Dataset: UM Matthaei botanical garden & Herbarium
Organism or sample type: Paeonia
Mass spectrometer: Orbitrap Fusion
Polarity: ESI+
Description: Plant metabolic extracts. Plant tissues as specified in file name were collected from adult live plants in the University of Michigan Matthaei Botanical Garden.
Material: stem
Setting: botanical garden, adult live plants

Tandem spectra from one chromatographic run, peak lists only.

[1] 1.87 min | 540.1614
mz,intensity
85.029,11
127.039,9
145.050,8
167.034,50
182.034,4
184.061,5
191.039,18
198.046,14
200.044,28
207.052,10
209.049,5
263.060,3
272.065,35
279.039,4
279.073,7
281.070,100
288.078,28
362.096,44
369.105,20
395.086,4
399.081,3
441.089,7

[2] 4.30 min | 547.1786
mz,intensity
66.981,2
163.193,2
185.041,5
189.052,10
190.059,3
311.743,2
335.315,3
335.348,3
338.885,2
352.112,20
366.421,2
385.124,12
385.163,3
407.823,2
466.765,2
517.161,8
547.174,100

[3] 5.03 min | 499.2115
mz,intensity
68.970,3
92.930,3
97.039,3
206.128,3
288.213,3
363.183,4
381.193,26
395.174,27
399.206,15
413.187,5
435.170,9
453.179,100
458.185,5
471.190,40
472.053,4
476.198,23
499.207,5

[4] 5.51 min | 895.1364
mz,intensity
105.034,12
109.028,13
263.000,11
311.971,8
316.972,29
321.006,25
325.951,9
326.955,12
329.983,15
330.989,22
334.984,21
339.016,38
343.960,15
354.990,14
362.032,9
373.001,17
439.012,24
456.013,13
457.021,100
474.024,9
475.032,55
560.996,7

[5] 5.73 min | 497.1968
mz,intensity
119.020,3
184.072,5
205.028,3
343.158,11
361.168,40
379.179,36
415.144,4
433.153,9
451.164,100
456.169,5
469.174,45
474.181,28

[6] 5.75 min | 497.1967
mz,intensity
83.069,2
131.003,3
203.161,2
266.737,2
343.157,21
361.168,39
379.179,35
415.146,3
433.153,6
451.164,100
456.168,3
469.175,43
474.179,23
492.193,3

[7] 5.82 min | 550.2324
mz,intensity
51.070,3
59.061,3
184.073,9
186.178,4
212.182,4
239.158,4
281.120,56
307.136,7
325.146,100
371.152,96
428.230,4
440.117,4
465.939,4

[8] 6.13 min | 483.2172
mz,intensity
311.257,2
347.189,2
365.200,11
379.179,19
383.209,21
397.191,12
401.164,2
406.228,3
419.173,7
437.184,100
442.191,4
455.194,35
460.200,21
478.206,2
483.214,3

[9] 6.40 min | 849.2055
mz,intensity
82.907,2
82.911,3
92.929,2
97.029,3
105.034,10
109.028,2
127.039,2
137.023,39
163.020,4
176.195,2
181.031,3
249.076,10
299.035,10
316.050,7
317.046,100
444.126,2
659.525,3
746.151,5

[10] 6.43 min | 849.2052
mz,intensity
60.040,3
105.034,13
137.023,36
163.021,4
249.075,7
299.036,16
317.046,100
679.837,5

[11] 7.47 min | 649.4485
mz,intensity
59.050,3
131.107,5
177.088,93
193.119,37
207.099,54
223.130,100
251.125,2
253.141,62
269.172,8
283.151,4
297.166,2
299.182,9
369.224,5

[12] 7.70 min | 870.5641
mz,intensity
459.217,3
460.225,2
492.251,3
503.243,1
505.221,1
516.250,1
519.239,12
520.246,8
531.239,12
532.246,1
533.254,6
534.261,1
548.278,7
559.235,1
560.240,2
591.260,10
592.267,25
593.275,5
594.280,2
838.537,3
870.564,100

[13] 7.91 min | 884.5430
mz,intensity
473.196,2
474.204,3
500.219,1
506.229,3
517.222,3
529.221,1
530.229,3
533.218,18
534.225,9
545.218,32
546.223,4
547.233,10
562.256,7
573.212,2
574.220,4
590.254,1
605.239,37
606.246,27
607.254,5
608.257,1
852.517,8
884.543,100

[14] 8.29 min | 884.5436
mz,intensity
473.197,3
474.205,3
500.221,1
506.232,3
517.223,3
530.231,3
533.218,18
534.225,9
545.218,34
546.223,3
547.233,11
562.258,6
573.212,2
574.219,5
579.259,1
590.251,1
605.239,38
606.246,30
607.253,7
608.258,2
852.519,7
884.543,100

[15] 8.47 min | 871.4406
mz,intensity
298.952,3
313.273,10
333.151,14
335.257,7
354.977,3
372.988,8
407.187,4
533.254,44
592.268,38
593.276,100
611.218,14
615.192,9
633.202,9

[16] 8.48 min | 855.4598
mz,intensity
87.880,5
161.161,4
201.007,4
264.968,8
282.979,33
283.019,12
300.989,14
313.273,12
317.179,9
333.156,4
335.258,15
341.022,6
577.236,87
595.245,16
599.220,68
617.228,8
636.372,5
760.887,5
802.509,5
855.458,100

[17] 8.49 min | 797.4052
mz,intensity
83.086,2
226.940,9
244.950,5
282.965,17
299.881,3
308.109,3
333.151,100
335.260,5
389.178,9
433.235,3
463.155,17
469.144,31
519.181,6
527.857,4
571.475,10
670.430,4
746.195,3

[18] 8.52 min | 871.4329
mz,intensity
198.969,12
262.929,11
280.940,6
298.951,23
313.273,75
333.151,100
335.258,42
336.967,10
354.978,31
372.988,63
407.188,16
414.013,6
449.200,5
506.588,4
533.254,25
573.487,6
592.268,9
593.192,5
593.281,33
611.219,48
615.192,23
633.201,30

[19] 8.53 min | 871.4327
mz,intensity
95.086,6
198.969,15
262.930,11
280.942,7
298.951,28
313.273,80
333.150,100
335.258,46
336.967,9
354.977,24
372.989,57
385.203,9
407.188,21
533.256,11
573.490,5
592.269,14
593.193,7
593.280,24
611.217,44
615.191,29
633.206,23
871.429,5

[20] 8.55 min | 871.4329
mz,intensity
80.086,4
198.968,7
249.006,5
262.931,14
280.941,10
298.951,18
313.274,56
333.151,100
335.257,37
336.967,13
354.979,19
372.988,51
385.203,8
407.189,15
415.341,4
561.415,5
592.269,7
593.275,16
611.218,34
615.193,18
633.201,27
821.822,5
